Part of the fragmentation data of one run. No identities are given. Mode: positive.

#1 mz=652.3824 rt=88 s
652.383	999
635.378	21
634.394	52
634.363	23
616.354	77
594.378	38
511.359	115
493.352	21
475.341	123
184.073	139

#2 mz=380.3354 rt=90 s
363.310	999
363.125	39
279.097	56
279.082	34
195.130	91
195.119	169
133.085	139
102.129	60
89.064	103
57.073	32

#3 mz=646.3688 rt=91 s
646.368	999
628.344	15
587.298	176
587.255	9
505.361	14
463.306	89
463.287	19
441.257	7
209.090	7
184.072	101

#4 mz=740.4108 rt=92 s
740.409	999
723.384	16
722.435	20
722.408	18
682.447	16
681.337	262
680.387	22
557.386	22
557.346	195
184.073	57

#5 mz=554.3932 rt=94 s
554.389	129
496.338	999
478.328	72
184.073	146
104.107	24

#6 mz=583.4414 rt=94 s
583.433	38
496.337	999
478.326	59
442.323	35
184.072	148

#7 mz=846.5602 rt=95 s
518.320	999
459.248	130
184.071	20

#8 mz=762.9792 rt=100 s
762.978	999
745.467	37
745.430	38
727.437	39
676.415	36
515.308	64
496.339	35
478.328	38
184.073	113
104.109	47

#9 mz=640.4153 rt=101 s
640.415	999
622.393	130
604.397	598
594.386	17
582.371	17
580.367	42
482.361	61
184.074	436
125.002	16

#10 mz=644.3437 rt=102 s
644.352	999
585.279	279
461.287	182
459.287	13
441.235	19
439.309	16
184.074	9
146.982	7

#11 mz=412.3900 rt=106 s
412.389	999
395.323	64
395.274	39
380.272	38
377.309	57
311.222	21
184.072	61
100.114	225
88.115	41
59.063	349

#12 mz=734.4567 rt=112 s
734.461	999
717.459	70
716.459	78
699.444	206
698.445	48
690.455	48
676.429	22
647.401	17
185.077	20
184.074	208

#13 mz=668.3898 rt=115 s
668.390	999
650.427	9
633.411	10
610.411	12
609.313	384
608.353	173
485.322	185
184.072	35

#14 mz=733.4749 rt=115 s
733.473	999
716.446	133
715.464	84
715.435	13
698.436	609
689.445	35
674.370	25
646.404	83
515.364	17
184.072	268

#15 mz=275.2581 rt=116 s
275.260	719
258.070	149
257.109	149
256.964	347
215.041	159
174.007	368
154.976	999
113.965	165
113.950	451
107.071	128

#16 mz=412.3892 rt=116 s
412.391	999
395.319	17
359.304	32
325.285	23
198.081	12
184.071	17
100.113	134
88.114	37
83.090	23
59.064	386

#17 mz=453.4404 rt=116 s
453.442	999
444.741	35
435.282	35
409.200	34
341.308	61
336.325	410
301.281	58
184.070	156
102.129	79
100.113	348

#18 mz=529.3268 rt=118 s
529.327	999
510.348	33
499.795	113
493.347	32
492.341	175
492.267	86
445.200	92
433.266	40
184.072	79
104.108	114

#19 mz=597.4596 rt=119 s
510.354	999
504.344	26
492.348	59
456.331	32
327.288	20
184.072	138

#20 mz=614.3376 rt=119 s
555.302	744
532.333	999
495.233	50
483.382	49
473.268	556
473.235	65
451.222	319
431.327	78
431.299	62
348.080	119

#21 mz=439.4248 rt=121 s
439.429	503
421.291	442
376.316	111
365.265	167
352.323	58
285.298	444
267.289	999
266.284	175
184.075	59
88.114	321

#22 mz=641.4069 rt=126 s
623.378	302
606.401	461
605.364	687
598.323	255
582.323	701
500.346	261
484.368	211
464.346	971
317.305	999
184.072	283

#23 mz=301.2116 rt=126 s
301.212	999
283.282	195
253.271	12
241.038	18
240.986	24
214.159	59
188.005	16
180.979	91

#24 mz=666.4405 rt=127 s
649.392	22
648.409	93
608.390	999
607.360	64
607.338	31
606.362	48
483.351	23
481.366	23
185.077	27
184.072	498

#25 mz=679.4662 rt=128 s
679.459	999
662.437	143
661.456	75
661.393	16
644.425	415
635.437	29
620.347	14
461.360	15
423.198	10
184.072	295

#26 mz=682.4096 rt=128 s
682.407	999
664.416	28
664.366	8
647.445	19
646.409	157
623.328	346
524.384	10
505.384	9
499.339	161
184.073	101

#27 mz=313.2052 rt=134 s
296.190	81
295.220	38
295.194	999
268.260	61
239.080	58
213.165	43
205.084	120
149.025	651
121.028	33
91.056	503

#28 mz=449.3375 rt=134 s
449.336	999
391.364	58
366.214	12
350.090	12
346.311	84
324.318	23
204.179	28
184.078	140
59.063	463

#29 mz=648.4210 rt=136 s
648.419	999
630.378	20
589.348	215
588.367	44
571.307	26
529.288	162
507.366	61
465.343	23
405.294	25
184.074	54

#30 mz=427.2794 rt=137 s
409.351	53
324.349	78
324.326	999
100.112	26
59.063	20

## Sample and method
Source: Mus musculus
Study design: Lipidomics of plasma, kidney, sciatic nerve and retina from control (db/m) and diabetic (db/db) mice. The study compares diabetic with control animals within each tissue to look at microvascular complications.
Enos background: +/+
Genotype: db/m
Health: control
Material: kidney
Project: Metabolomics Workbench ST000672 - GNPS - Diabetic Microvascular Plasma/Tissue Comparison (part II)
